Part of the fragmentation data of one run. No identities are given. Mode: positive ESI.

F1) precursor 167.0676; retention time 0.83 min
mz=105.0269 | h=9;
mz=108.0460 | h=11;
mz=120.0989 | h=7;
mz=121.0563 | h=15;
mz=126.0568 | h=7;
mz=143.9970 | h=12;
mz=148.9781 | h=3;
mz=167.0665 | h=100

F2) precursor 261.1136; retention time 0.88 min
mz=90.0411 | h=10;
mz=153.0571 | h=14;
mz=187.0184 | h=10;
mz=213.0610 | h=15;
mz=214.9932 | h=11;
mz=219.0866 | h=12;
mz=227.1561 | h=11;
mz=230.0791 | h=14;
mz=241.0863 | h=21;
mz=243.0893 | h=10;
mz=261.1138 | h=100

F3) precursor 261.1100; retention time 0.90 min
mz=147.1083 | h=12;
mz=216.0715 | h=11;
mz=227.0282 | h=5;
mz=241.1056 | h=9;
mz=261.1130 | h=100

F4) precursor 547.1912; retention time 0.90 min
mz=233.0777 | h=12;
mz=337.0093 | h=10;
mz=337.1059 | h=100;
mz=338.0799 | h=5;
mz=338.1151 | h=21

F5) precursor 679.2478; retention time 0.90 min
mz=337.1063 | h=58;
mz=338.1141 | h=15;
mz=365.1382 | h=100;
mz=366.1421 | h=29

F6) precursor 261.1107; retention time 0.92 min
mz=137.0246 | h=91;
mz=137.9955 | h=25;
mz=183.0988 | h=93;
mz=191.0099 | h=47;
mz=199.0952 | h=53;
mz=205.0430 | h=40;
mz=221.0381 | h=49;
mz=241.0459 | h=100;
mz=245.1454 | h=90;
mz=245.2142 | h=53

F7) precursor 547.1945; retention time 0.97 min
mz=233.0803 | h=11;
mz=250.9085 | h=4;
mz=331.0650 | h=4;
mz=337.0171 | h=7;
mz=337.1023 | h=100;
mz=338.0911 | h=21;
mz=338.1104 | h=23;
mz=365.1313 | h=7

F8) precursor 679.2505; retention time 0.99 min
mz=337.1057 | h=56;
mz=338.1009 | h=7;
mz=365.1365 | h=100;
mz=366.1412 | h=22

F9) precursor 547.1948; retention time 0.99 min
mz=233.0219 | h=4;
mz=233.0763 | h=11;
mz=337.0244 | h=6;
mz=337.1017 | h=100;
mz=338.1096 | h=17;
mz=339.1127 | h=5

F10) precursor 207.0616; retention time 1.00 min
mz=105.0189 | h=100;
mz=148.0722 | h=46;
mz=153.0559 | h=78;
mz=178.9618 | h=58;
mz=188.0970 | h=20

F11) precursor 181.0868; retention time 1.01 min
mz=125.0608 | h=24;
mz=131.9769 | h=32;
mz=141.9573 | h=64;
mz=145.0840 | h=78;
mz=157.9548 | h=58;
mz=159.9520 | h=100;
mz=159.9705 | h=91;
mz=163.1508 | h=72;
mz=165.1250 | h=27;
mz=165.1865 | h=27

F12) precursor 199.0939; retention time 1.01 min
mz=91.0586 | h=9;
mz=109.0648 | h=4;
mz=127.0378 | h=11;
mz=153.0487 | h=8;
mz=153.9584 | h=15;
mz=163.1308 | h=8;
mz=163.1526 | h=10;
mz=170.1155 | h=10;
mz=176.0198 | h=17;
mz=180.8878 | h=9;
mz=181.0784 | h=5;
mz=182.0793 | h=8;
mz=199.0973 | h=100

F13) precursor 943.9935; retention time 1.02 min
mz=170.9721 | h=6;
mz=223.0930 | h=7;
mz=366.3866 | h=4;
mz=377.0148 | h=4;
mz=508.9311 | h=5;
mz=521.9899 | h=5;
mz=565.9677 | h=6;
mz=581.0347 | h=4;
mz=644.0500 | h=4;
mz=707.0574 | h=5;
mz=721.7477 | h=4;
mz=798.9658 | h=6;
mz=901.9976 | h=6;
mz=943.9955 | h=100

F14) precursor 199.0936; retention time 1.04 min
mz=84.0452 | h=7;
mz=141.0573 | h=23;
mz=161.9887 | h=19;
mz=176.9759 | h=14;
mz=181.0556 | h=22;
mz=199.0959 | h=100

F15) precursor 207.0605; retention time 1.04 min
mz=189.1654 | h=35;
mz=191.0887 | h=14;
mz=207.0632 | h=100

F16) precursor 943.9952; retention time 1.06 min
mz=213.1185 | h=12;
mz=320.9623 | h=8;
mz=338.9958 | h=7;
mz=407.1518 | h=6;
mz=467.1691 | h=7;
mz=480.9847 | h=6;
mz=519.3242 | h=6;
mz=621.0920 | h=8;
mz=677.9772 | h=11;
mz=844.0143 | h=8;
mz=898.9058 | h=7;
mz=901.9740 | h=7;
mz=939.5311 | h=7;
mz=943.9933 | h=100

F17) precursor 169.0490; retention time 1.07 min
mz=109.0669 | h=91;
mz=111.0405 | h=100

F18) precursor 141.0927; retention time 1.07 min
mz=95.0832 | h=16;
mz=108.9572 | h=19;
mz=113.0998 | h=15;
mz=113.9550 | h=14;
mz=113.9687 | h=16;
mz=141.0944 | h=100

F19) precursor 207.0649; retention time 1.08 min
mz=188.0383 | h=13;
mz=207.0684 | h=100

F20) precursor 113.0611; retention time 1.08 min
mz=95.0516 | h=16;
mz=113.0622 | h=100

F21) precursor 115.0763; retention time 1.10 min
mz=97.0683 | h=100

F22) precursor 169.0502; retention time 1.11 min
mz=95.0767 | h=58;
mz=141.0251 | h=69;
mz=141.0799 | h=78;
mz=142.1091 | h=90;
mz=153.1313 | h=100

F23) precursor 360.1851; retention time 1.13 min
mz=105.0320 | h=20;
mz=122.0980 | h=14;
mz=163.0158 | h=10;
mz=163.0763 | h=100;
mz=165.0739 | h=10;
mz=175.0285 | h=24;
mz=197.0166 | h=19;
mz=233.0748 | h=12;
mz=276.1548 | h=14;
mz=308.9777 | h=17;
mz=310.0779 | h=14;
mz=323.1488 | h=10;
mz=341.3097 | h=13;
mz=343.1690 | h=9

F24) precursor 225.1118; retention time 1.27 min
mz=84.9626 | h=23;
mz=97.0665 | h=24;
mz=105.0343 | h=21;
mz=129.0553 | h=12;
mz=139.0758 | h=19;
mz=170.9695 | h=16;
mz=207.1310 | h=16;
mz=223.0962 | h=10;
mz=225.1112 | h=100

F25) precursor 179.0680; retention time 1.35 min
mz=171.0860 | h=17;
mz=179.0702 | h=100

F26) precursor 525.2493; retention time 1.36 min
mz=211.0704 | h=4;
mz=217.0723 | h=4;
mz=229.0723 | h=12;
mz=237.2127 | h=4;
mz=245.0586 | h=6;
mz=310.0943 | h=6;
mz=337.1007 | h=11;
mz=365.1384 | h=100;
mz=366.1403 | h=20;
mz=367.1560 | h=9;
mz=435.1119 | h=4;
mz=481.3006 | h=4

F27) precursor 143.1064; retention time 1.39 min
mz=97.0601 | h=2;
mz=97.0994 | h=6;
mz=98.1073 | h=3;
mz=105.0716 | h=2;
mz=107.0661 | h=2;
mz=107.0856 | h=7;
mz=125.0543 | h=2;
mz=125.0959 | h=36;
mz=126.1007 | h=5;
mz=143.1087 | h=100

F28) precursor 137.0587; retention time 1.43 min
mz=95.0824 | h=21;
mz=137.0555 | h=100

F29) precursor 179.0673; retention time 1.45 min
mz=121.0069 | h=26;
mz=137.0537 | h=53;
mz=179.0706 | h=100

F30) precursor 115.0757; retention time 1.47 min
mz=114.0941 | h=8;
mz=115.0772 | h=100

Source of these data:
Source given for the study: environmental samples
Mass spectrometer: maXis
Sample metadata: treatment: cadaver decomposition; setting: temperate forest facility; material: soil swab near human cadaver; method: reverse phase C18, positive ESI, maXis II
Data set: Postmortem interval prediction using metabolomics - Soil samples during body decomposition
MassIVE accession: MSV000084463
